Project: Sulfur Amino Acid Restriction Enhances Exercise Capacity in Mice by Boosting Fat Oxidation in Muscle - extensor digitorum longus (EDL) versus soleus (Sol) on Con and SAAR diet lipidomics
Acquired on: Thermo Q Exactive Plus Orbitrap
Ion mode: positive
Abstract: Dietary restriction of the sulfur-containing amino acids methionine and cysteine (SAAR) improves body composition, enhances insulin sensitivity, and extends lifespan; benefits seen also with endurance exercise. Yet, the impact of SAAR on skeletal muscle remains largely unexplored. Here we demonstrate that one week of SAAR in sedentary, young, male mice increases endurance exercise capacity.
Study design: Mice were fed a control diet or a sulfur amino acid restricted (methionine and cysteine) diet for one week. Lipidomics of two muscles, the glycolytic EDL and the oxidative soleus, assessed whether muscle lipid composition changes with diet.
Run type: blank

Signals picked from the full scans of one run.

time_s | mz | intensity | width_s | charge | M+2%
354 | 476.321 | 4.0e5 | 83 | 1 | -
364 | 394.222 | 1.0e6 | 39 | 1 | -
366 | 436.254 | 5.7e5 | 26 | 1 | -
367 | 448.254 | 2.9e5 | 48 | 1 | -
370 | 480.244 | 7.0e5 | 36 | 1 | -
370 | 266.172 | 3.3e5 | 13 | 1 | -
373 | 418.243 | 3.3e5 | 40 | 1 | -
375 | 378.211 | 1.9e6 | 12 | 1 | -
375 | 434.274 | 1.3e6 | 12 | 1 | -
375 | 448.290 | 7.1e5 | 18 | 1 | -
375 | 406.243 | 5.2e5 | 13 | 1 | -
375 | 444.295 | 4.6e5 | 30 | 1 | -
375 | 462.305 | 3.0e5 | 66 | 1 | -
375 | 504.316 | 2.9e5 | 86 | - | -
375 | 420.258 | 2.7e5 | 76 | - | -
375 | 446.274 | 2.5e5 | 70 | 1 | -
375 | 462.269 | 2.2e5 | 65 | - | -
376 | 566.280 | 4.0e6 | 30 | 1 | 5
376 | 390.248 | 7.6e5 | 22 | 1 | -
376 | 571.236 | 4.9e5 | 30 | 1 | -
376 | 594.312 | 4.8e5 | 33 | 1 | -
376 | 506.332 | 3.9e5 | 49 | 1 | -
376 | 474.306 | 3.5e5 | 84 | 1 | -
376 | 536.306 | 2.9e5 | 45 | 1 | -
376 | 508.275 | 2.4e5 | 49 | 1 | -
376 | 562.322 | 2.4e5 | 59 | 1 | -
376 | 564.337 | 2.2e5 | 59 | - | -
378 | 362.217 | 1.8e6 | 22 | 1 | -
378 | 492.316 | 7.8e5 | 31 | 1 | -
378 | 622.343 | 7.3e5 | 33 | 1 | -
378 | 666.369 | 2.7e5 | 31 | 1 | -
379 | 648.358 | 3.5e5 | 31 | 1 | -
381 | 418.279 | 1.2e6 | 25 | 1 | -
381 | 464.285 | 6.2e5 | 30 | 1 | -
381 | 518.332 | 5.8e5 | 40 | 1 | -
381 | 432.295 | 4.4e5 | 40 | 1 | -
381 | 636.359 | 3.6e5 | 36 | 1 | -
382 | 508.311 | 7.3e5 | 21 | 1 | -
382 | 693.343 | 3.3e5 | 33 | 1 | -
382 | 493.275 | 2.5e5 | 19 | 1 | -
382 | 404.263 | 2.4e5 | 74 | - | -
382 | 441.209 | 2.2e5 | 31 | 1 | -
384 | 452.248 | 1.3e6 | 18 | 1 | -
384 | 657.272 | 1.2e6 | 21 | 1 | 7
384 | 480.280 | 7.7e5 | 18 | 1 | -
384 | 534.326 | 7.5e5 | 25 | 1 | -
384 | 522.327 | 3.4e5 | 33 | 1 | -
384 | 490.300 | 3.2e5 | 67 | 1 | -
385 | 652.317 | 9.9e6 | 21 | 1 | 8
385 | 708.379 | 1.6e6 | 19 | 1 | 7
385 | 680.348 | 9.5e5 | 21 | 1 | 7
385 | 752.405 | 7.3e5 | 21 | 1 | -
385 | 722.395 | 6.4e5 | 21 | 1 | -
385 | 734.395 | 6.0e5 | 22 | 1 | -
385 | 457.204 | 2.7e5 | 15 | 1 | -
385 | 736.411 | 2.2e5 | 34 | 1 | -
387 | 592.368 | 2.7e5 | 47 | 1 | -
387 | 506.296 | 2.5e5 | 69 | 1 | -
387 | 450.269 | 2.2e5 | 66 | - | -
387 | 478.264 | 2.2e5 | 31 | - | -
388 | 502.337 | 3.1e5 | 86 | - | -
390 | 550.358 | 3.1e5 | 34 | 1 | -
390 | 518.296 | 2.2e5 | 61 | - | -
391 | 448.217 | 1.1e6 | 31 | 1 | -
391 | 738.353 | 7.4e5 | 18 | 1 | 9
391 | 504.280 | 3.3e5 | 48 | 1 | -
391 | 500.379 | 3.1e5 | 34 | 1 | -
391 | 576.373 | 2.5e5 | 80 | 1 | -
393 | 534.254 | 5.0e6 | 37 | 1 | 5
393 | 562.285 | 6.3e5 | 22 | 1 | -
393 | 381.166 | 4.4e5 | 33 | 1 | -
393 | 539.209 | 3.7e5 | 37 | 1 | -
393 | 432.259 | 2.6e5 | 61 | - | -
394 | 376.211 | 2.2e6 | 36 | 1 | -
394 | 634.342 | 6.7e5 | 33 | 1 | -
394 | 604.332 | 5.0e5 | 27 | 1 | -
394 | 616.332 | 4.6e5 | 31 | 1 | -
394 | 255.158 | 2.1e5 | 12 | - | -
394 | 516.316 | 2.1e5 | 64 | - | -
396 | 590.316 | 1.1e6 | 31 | 1 | -
396 | 490.337 | 2.5e5 | 105 | - | -
396 | 446.310 | 2.2e5 | 93 | - | -
397 | 676.353 | 1.3e6 | 18 | 1 | 5
397 | 720.379 | 9.8e5 | 18 | 1 | -
397 | 648.322 | 7.9e5 | 18 | 1 | -
397 | 625.245 | 6.6e5 | 24 | 1 | -
397 | 702.368 | 4.9e5 | 18 | 1 | -
397 | 661.316 | 3.4e5 | 22 | 1 | -
397 | 460.326 | 3.3e5 | 37 | 1 | -
397 | 488.321 | 3.2e5 | 78 | - | -
397 | 516.352 | 2.5e5 | 72 | - | -
397 | 590.353 | 2.3e5 | 75 | 1 | -
399 | 620.290 | 6.8e6 | 25 | 1 | 7
399 | 690.368 | 5.1e5 | 18 | 1 | -
399 | 562.358 | 3.0e5 | 70 | - | -
399 | 590.389 | 2.2e5 | 62 | 1 | -
400 | 406.242 | 2.6e6 | 10 | 1 | -
400 | 460.289 | 1.4e6 | 12 | 1 | -
400 | 558.420 | 1.1e6 | 34 | 1 | -
400 | 574.358 | 2.1e5 | 82 | - | -
400 | 534.363 | 2.1e5 | 64 | - | -
401 | 378.211 | 3.9e6 | 18 | 1 | -
401 | 383.166 | 6.1e5 | 9 | 1 | -
403 | 434.238 | 2.4e5 | 44 | - | -
404 | 274.273 | 2.5e6 | 15 | 1 | -
404 | 630.441 | 4.9e5 | 25 | 1 | -
404 | 550.322 | 3.4e5 | 65 | 1 | -
404 | 604.369 | 2.2e5 | 87 | - | -
406 | 706.326 | 4.6e5 | 16 | 1 | -
406 | 464.300 | 3.8e5 | 25 | 1 | -
407 | 436.268 | 3.0e6 | 23 | 1 | 3
407 | 441.224 | 1.2e6 | 25 | 1 | -
407 | 419.242 | 6.7e5 | 22 | 1 | -
407 | 606.384 | 2.6e5 | 59 | - | -
409 | 616.462 | 4.4e6 | 22 | 1 | 7
409 | 578.353 | 2.2e5 | 69 | - | -
410 | 434.274 | 1.4e6 | 20 | 1 | -
410 | 418.221 | 5.3e5 | 25 | 1 | -
410 | 546.363 | 2.5e5 | 76 | - | -
412 | 270.315 | 1.1e6 | 12 | 1 | -
412 | 476.285 | 4.7e5 | 74 | 1 | -
412 | 532.347 | 3.6e5 | 73 | - | -
412 | 542.389 | 2.2e5 | 28 | 1 | -
413 | 688.483 | 7.8e5 | 15 | 1 | -
413 | 566.316 | 2.4e5 | 44 | 1 | -
415 | 332.315 | 1.5e6 | 13 | 1 | -
415 | 332.296 | 7.5e5 | 22 | 1 | -
415 | 672.488 | 3.4e5 | 16 | 1 | -
415 | 458.310 | 2.4e5 | 87 | - | -
415 | 402.248 | 2.3e5 | 29 | - | -
415 | 648.394 | 2.3e5 | 59 | 1 | -
415 | 678.362 | 2.1e5 | 10 | 1 | -
416 | 288.289 | 9.9e7 | 22 | 1 | 1
416 | 310.271 | 6.5e5 | 19 | 1 | -
418 | 674.503 | 4.5e6 | 14 | 1 | 8
418 | 537.878 | 4.4e6 | 6 | 1 | -
418 | 597.936 | 2.2e6 | 6 | 1 | -
418 | 555.889 | 8.4e5 | 6 | - | -
418 | 535.883 | 8.3e5 | 6 | - | -
418 | 595.940 | 3.4e5 | 6 | 2 | -
419 | 304.299 | 4.8e6 | 12 | 1 | 2
420 | 484.269 | 2.9e6 | 14 | 1 | 5
420 | 489.224 | 1.1e6 | 16 | 1 | -
420 | 290.267 | 7.5e5 | 14 | 1 | -
420 | 600.431 | 7.5e5 | 16 | 1 | -
420 | 512.300 | 5.0e5 | 17 | 1 | -
420 | 478.279 | 4.3e5 | 16 | 1 | -
420 | 746.525 | 2.8e5 | 12 | 1 | -
420 | 566.346 | 2.1e5 | 16 | 1 | -
423 | 337.104 | 5.6e6 | 9 | 1 | -
423 | 360.179 | 1.8e6 | 10 | 1 | -
423 | 414.226 | 9.5e5 | 10 | 1 | -
423 | 552.410 | 4.7e5 | 13 | 1 | -
423 | 316.284 | 2.6e5 | 10 | - | -
423 | 651.219 | 2.2e5 | 6 | - | -
425 | 732.546 | 1.0e6 | 13 | 1 | 11
425 | 295.226 | 2.6e5 | 25 | - | -
428 | 508.384 | 6.2e5 | 13 | 1 | -
428 | 658.473 | 5.4e5 | 13 | 1 | -
428 | 458.180 | 4.1e5 | 20 | - | -
428 | 588.374 | 2.4e5 | 76 | - | -
429 | 358.200 | 6.7e6 | 20 | 1 | 2
429 | 343.295 | 1.3e6 | 12 | 1 | -
429 | 363.156 | 6.6e5 | 20 | 1 | -
429 | 492.280 | 5.8e5 | 25 | 1 | -
429 | 464.358 | 5.4e5 | 13 | 1 | -
429 | 386.232 | 5.3e5 | 19 | 1 | -
429 | 548.342 | 3.4e5 | 84 | 1 | -
431 | 316.320 | 1.2e7 | 18 | 1 | 2
431 | 302.305 | 7.3e5 | 10 | 1 | -
431 | 646.473 | 2.7e5 | 16 | 1 | -
431 | 932.625 | 2.1e5 | 16 | 2 | -
432 | 790.588 | 4.6e5 | 12 | 1 | -
432 | 279.231 | 3.2e5 | 15 | 1 | -
432 | 277.179 | 3.1e5 | 20 | 1 | -
432 | 888.598 | 2.6e5 | 16 | 2 | -
432 | 297.242 | 2.4e5 | 15 | - | -
433 | 602.447 | 4.2e5 | 15 | 1 | -
433 | 844.572 | 3.1e5 | 13 | 2 | -
433 | 866.585 | 2.9e5 | 13 | 2 | -
433 | 420.331 | 2.8e5 | 13 | 1 | -
433 | 298.346 | 2.7e5 | 10 | - | -
433 | 910.611 | 2.4e5 | 16 | 2 | -
435 | 304.284 | 2.2e6 | 13 | 1 | -
435 | 272.294 | 6.9e5 | 19 | 1 | -
435 | 558.421 | 5.9e5 | 16 | 1 | -
435 | 288.253 | 4.3e5 | 15 | 1 | -
435 | 286.274 | 2.9e5 | 13 | - | -
435 | 302.268 | 2.7e5 | 19 | - | -
436 | 822.559 | 3.0e5 | 15 | 2 | -
436 | 800.546 | 2.8e5 | 15 | 2 | -
436 | 520.311 | 2.5e5 | 94 | - | -
438 | 484.254 | 3.0e5 | 9 | - | -
438 | 778.533 | 2.4e5 | 15 | 2 | -
438 | 325.200 | 2.1e5 | 15 | - | -
439 | 540.410 | 4.9e5 | 15 | 1 | -
439 | 514.395 | 4.3e5 | 15 | 1 | -
439 | 848.629 | 4.0e5 | 10 | 1 | -
441 | 418.258 | 5.6e6 | 13 | 1 | 3
441 | 423.213 | 1.9e6 | 13 | 1 | -
441 | 251.200 | 2.1e5 | 70 | - | -
442 | 446.290 | 1.4e6 | 15 | 1 | -
442 | 251.164 | 9.7e5 | 15 | 1 | -
442 | 500.337 | 6.1e5 | 15 | 1 | -
442 | 470.368 | 3.6e5 | 15 | 1 | -
442 | 660.353 | 2.5e5 | 12 | 1 | -
442 | 341.174 | 2.3e5 | 15 | - | -
444 | 332.331 | 1.4e6 | 10 | 1 | -
445 | 448.269 | 6.0e5 | 13 | 1 | -
445 | 431.242 | 5.1e5 | 13 | 1 | -
445 | 382.316 | 4.6e5 | 21 | 1 | -
445 | 453.224 | 3.9e5 | 15 | 1 | -
445 | 365.289 | 2.6e5 | 21 | - | -
445 | 468.389 | 2.2e5 | 13 | 1 | -
447 | 906.672 | 3.3e5 | 12 | 1 | -
447 | 426.342 | 2.8e5 | 12 | - | -
447 | 660.489 | 2.8e5 | 13 | 1 | -
448 | 440.268 | 1.4e6 | 13 | 1 | 4
448 | 309.205 | 4.1e5 | 13 | 1 | -
448 | 297.082 | 3.3e5 | 9 | - | -
448 | 299.061 | 2.6e5 | 9 | - | -
448 | 423.240 | 2.5e5 | 12 | 1 | -
448 | 445.223 | 2.3e5 | 12 | - | -
448 | 337.074 | 2.1e5 | 9 | - | -
450 | 598.452 | 2.5e5 | 10 | 1 | -
451 | 258.279 | 5.6e6 | 12 | 1 | -
451 | 720.410 | 3.1e5 | 10 | 1 | -
452 | 572.436 | 5.3e5 | 21 | 1 | -
452 | 964.714 | 2.7e5 | 12 | 1 | -
454 | 478.316 | 5.9e6 | 12 | 1 | 4
454 | 440.358 | 3.1e6 | 16 | 1 | 3
454 | 483.271 | 1.8e6 | 12 | 1 | -
454 | 506.347 | 1.1e6 | 10 | 1 | -
454 | 461.289 | 7.0e5 | 12 | 1 | -
454 | 560.394 | 5.3e5 | 10 | 1 | -
454 | 419.242 | 2.8e5 | 16 | 1 | -
454 | 445.313 | 2.7e5 | 15 | - | -
454 | 423.331 | 2.7e5 | 15 | 1 | 21
455 | 326.378 | 6.0e5 | 9 | 1 | -
457 | 494.290 | 8.5e5 | 12 | 1 | -
457 | 528.410 | 6.3e5 | 22 | 1 | -
457 | 288.253 | 4.8e5 | 13 | 1 | -
457 | 620.436 | 2.4e5 | 12 | 1 | -
458 | 466.258 | 2.8e6 | 12 | 1 | 5
458 | 471.214 | 9.1e5 | 13 | 1 | -
458 | 548.336 | 4.5e5 | 12 | 1 | -
458 | 291.195 | 3.4e5 | 13 | 1 | -
460 | 284.331 | 1.4e6 | 12 | 1 | -
460 | 484.384 | 6.3e5 | 22 | 1 | -
460 | 277.179 | 3.1e5 | 16 | 1 | -
460 | 854.582 | 2.1e5 | 10 | 1 | -
461 | 298.346 | 6.4e5 | 12 | 1 | -
461 | 576.410 | 3.8e5 | 12 | 1 | -
461 | 269.247 | 3.1e5 | 10 | 1 | -
461 | 496.384 | 2.7e5 | 12 | 1 | -
461 | 299.161 | 2.1e5 | 12 | - | -
463 | 365.135 | 2.7e6 | 9 | 1 | -
463 | 388.211 | 2.1e6 | 9 | 1 | -
463 | 442.258 | 1.1e6 | 9 | 1 | -
463 | 371.326 | 5.6e5 | 10 | 1 | -
463 | 416.242 | 5.0e5 | 9 | 1 | -
463 | 810.556 | 3.9e5 | 10 | 1 | -
464 | 498.400 | 1.4e7 | 12 | 1 | 5
464 | 503.354 | 5.5e5 | 12 | - | -
464 | 481.373 | 2.9e5 | 12 | 1 | -
464 | 269.211 | 2.7e5 | 41 | - | -
464 | 430.258 | 2.1e5 | 9 | - | -
466 | 532.384 | 6.1e5 | 10 | 1 | -
466 | 766.530 | 5.6e5 | 12 | 1 | 12
467 | 270.315 | 2.9e5 | 12 | 1 | -
467 | 282.279 | 2.8e5 | 12 | 1 | -
467 | 630.478 | 2.4e5 | 12 | 1 | -
467 | 512.379 | 2.3e5 | 19 | 1 | -
469 | 546.285 | 6.8e5 | 13 | 1 | -
469 | 551.240 | 5.6e5 | 12 | 1 | -
469 | 396.331 | 4.2e5 | 12 | 1 | -
469 | 554.347 | 3.7e5 | 12 | 1 | -
469 | 608.394 | 2.6e5 | 9 | 1 | -
470 | 526.316 | 2.2e6 | 12 | 1 | 6
470 | 722.504 | 8.7e5 | 12 | 1 | 9
470 | 531.271 | 8.3e5 | 10 | 1 | 6
470 | 488.358 | 7.8e5 | 10 | 1 | -
470 | 402.357 | 3.3e5 | 10 | 1 | -
472 | 586.452 | 3.5e5 | 12 | 1 | -
472 | 339.289 | 3.1e5 | 10 | 1 | -
472 | 554.426 | 3.1e5 | 12 | 1 | -
473 | 678.478 | 1.2e6 | 10 | 1 | 9
473 | 561.396 | 5.6e5 | 12 | 1 | -
474 | 556.441 | 1.7e7 | 12 | 1 | 6
474 | 399.250 | 2.9e6 | 9 | 1 | -
474 | 486.355 | 8.7e5 | 9 | 1 | -
474 | 472.339 | 5.5e5 | 9 | 1 | -
474 | 297.082 | 4.6e5 | 10 | - | -
474 | 542.426 | 3.9e5 | 12 | 1 | -
474 | 335.279 | 3.9e5 | 10 | 1 | -
474 | 500.371 | 3.1e5 | 9 | 1 | -
474 | 434.169 | 2.7e5 | 9 | 1 | -
474 | 299.061 | 2.4e5 | 9 | - | -
474 | 371.100 | 2.4e5 | 9 | - | -
476 | 634.452 | 1.5e6 | 12 | 1 | 7
476 | 444.331 | 5.8e5 | 12 | 1 | -
477 | 512.300 | 1.5e6 | 15 | 1 | 5
477 | 517.256 | 1.1e6 | 13 | 1 | 5
477 | 540.332 | 5.4e5 | 12 | 1 | -
477 | 594.378 | 3.1e5 | 12 | 1 | -
477 | 732.546 | 2.4e5 | 15 | 1 | -
479 | 316.284 | 7.4e5 | 12 | 1 | -
480 | 590.426 | 1.5e6 | 12 | 1 | 6
480 | 642.342 | 4.8e5 | 12 | 1 | 9
480 | 688.520 | 3.0e5 | 13 | 1 | -
480 | 400.305 | 2.1e5 | 10 | - | -
482 | 291.192 | 3.5e5 | 12 | 1 | -
483 | 614.483 | 3.8e6 | 12 | 1 | 7
483 | 301.141 | 5.8e5 | 10 | 1 | -
483 | 454.373 | 4.9e5 | 12 | 1 | -
483 | 400.320 | 3.4e5 | 10 | 1 | -
485 | 574.316 | 5.6e5 | 12 | 1 | 7
485 | 644.494 | 4.6e5 | 13 | 1 | -
485 | 579.272 | 2.7e5 | 10 | 1 | -
486 | 546.400 | 1.3e6 | 12 | 1 | 5
486 | 258.242 | 2.1e5 | 11 | - | -
488 | 443.182 | 3.4e5 | 12 | 1 | -
488 | 438.227 | 2.4e5 | 12 | 1 | -
489 | 600.468 | 6.8e5 | 12 | 1 | 7
489 | 410.347 | 3.4e5 | 12 | 1 | -
491 | 672.526 | 1.6e6 | 12 | 1 | 8
491 | 502.374 | 1.2e6 | 12 | 1 | 4
491 | 702.400 | 3.8e5 | 11 | 1 | 11
491 | 286.310 | 3.7e5 | 12 | 1 | -
491 | 707.355 | 2.1e5 | 11 | 1 | -
494 | 430.259 | 3.6e5 | 12 | 1 | -
494 | 413.232 | 2.7e5 | 12 | 1 | -
494 | 746.562 | 2.4e5 | 12 | 1 | -
497 | 312.362 | 1.1e6 | 12 | 1 | -
497 | 458.348 | 7.9e5 | 12 | 1 | -
497 | 702.536 | 3.9e5 | 12 | 1 | -
497 | 349.294 | 2.3e5 | 11 | 1 | -
500 | 512.416 | 1.2e6 | 14 | 1 | 5
500 | 730.567 | 4.5e5 | 12 | 1 | 11
501 | 658.510 | 5.5e5 | 12 | 1 | 7
501 | 403.232 | 5.5e5 | 11 | 1 | -
501 | 409.198 | 2.9e5 | 11 | 1 | -
501 | 386.381 | 2.5e5 | 173 | - | -
501 | 425.214 | 2.2e5 | 12 | 1 | -
503 | 399.358 | 6.1e5 | 11 | 1 | -
505 | 468.389 | 1.4e6 | 14 | 1 | 4
505 | 414.321 | 3.1e5 | 12 | 1 | -
505 | 821.570 | 2.1e5 | 11 | 2 | -
506 | 371.101 | 5.3e5 | 9 | 1 | 15
506 | 463.131 | 4.8e5 | 9 | 1 | 21
506 | 297.082 | 4.0e5 | 9 | - | -
506 | 508.189 | 3.5e5 | 9 | 1 | 21
506 | 445.120 | 2.6e5 | 9 | 1 | 21
508 | 311.294 | 6.5e5 | 11 | 1 | -
508 | 430.389 | 4.3e5 | 11 | 1 | -
508 | 495.272 | 2.7e5 | 12 | 1 | -
508 | 799.557 | 2.4e5 | 11 | 2 | -
508 | 475.297 | 2.2e5 | 14 | 1 | -
509 | 490.316 | 4.8e5 | 12 | 1 | 16
509 | 777.544 | 2.6e5 | 12 | 2 | -
512 | 424.363 | 1.5e6 | 12 | 1 | 3
512 | 570.458 | 1.1e6 | 12 | 1 | 5
512 | 319.224 | 3.1e5 | 21 | 1 | -
512 | 755.531 | 2.9e5 | 11 | 2 | -
512 | 293.208 | 2.8e5 | 54 | 1 | -
514 | 336.326 | 4.1e5 | 12 | 1 | -
515 | 733.518 | 3.1e5 | 11 | 2 | -
515 | 717.614 | 2.5e5 | 12 | 1 | -
515 | 381.336 | 2.1e5 | 9 | 1 | -
517 | 711.505 | 2.9e5 | 11 | 2 | -
518 | 526.432 | 1.3e6 | 12 | 1 | 5
520 | 363.310 | 8.1e5 | 11 | 1 | -
520 | 380.337 | 7.4e5 | 11 | 1 | -
520 | 689.492 | 2.9e5 | 11 | 2 | -
520 | 385.292 | 2.6e5 | 11 | 1 | -
523 | 667.479 | 2.9e5 | 12 | 2 | -
526 | 482.405 | 1.4e6 | 12 | 1 | 4
526 | 344.316 | 5.2e5 | 12 | 1 | -
526 | 645.466 | 2.6e5 | 12 | 2 | -
529 | 672.526 | 3.0e5 | 17 | 1 | -
529 | 623.453 | 2.8e5 | 11 | 2 | -
529 | 341.266 | 2.6e5 | 11 | 1 | -
530 | 319.284 | 5.4e5 | 9 | 1 | -
530 | 628.500 | 4.0e5 | 15 | 1 | -
530 | 538.317 | 2.9e5 | 12 | 1 | -
532 | 352.321 | 7.6e5 | 14 | 1 | -
532 | 374.303 | 2.2e5 | 14 | 1 | -
533 | 438.379 | 1.3e6 | 12 | 1 | 3
533 | 601.440 | 2.2e5 | 11 | 2 | -
536 | 579.427 | 2.3e5 | 11 | 2 | -
538 | 584.473 | 5.7e5 | 15 | 1 | -
543 | 340.393 | 2.8e5 | 12 | 1 | -
544 | 394.352 | 6.1e5 | 12 | 1 | -
544 | 377.326 | 2.9e5 | 12 | 1 | -
546 | 554.176 | 1.2e6 | 11 | 1 | 26
546 | 371.101 | 7.6e5 | 11 | 1 | 15
546 | 582.207 | 2.3e5 | 9 | 1 | 23
546 | 321.240 | 2.2e5 | 74 | 1 | -
547 | 540.447 | 7.3e5 | 15 | 1 | 5
553 | 496.421 | 8.5e5 | 15 | 1 | 4
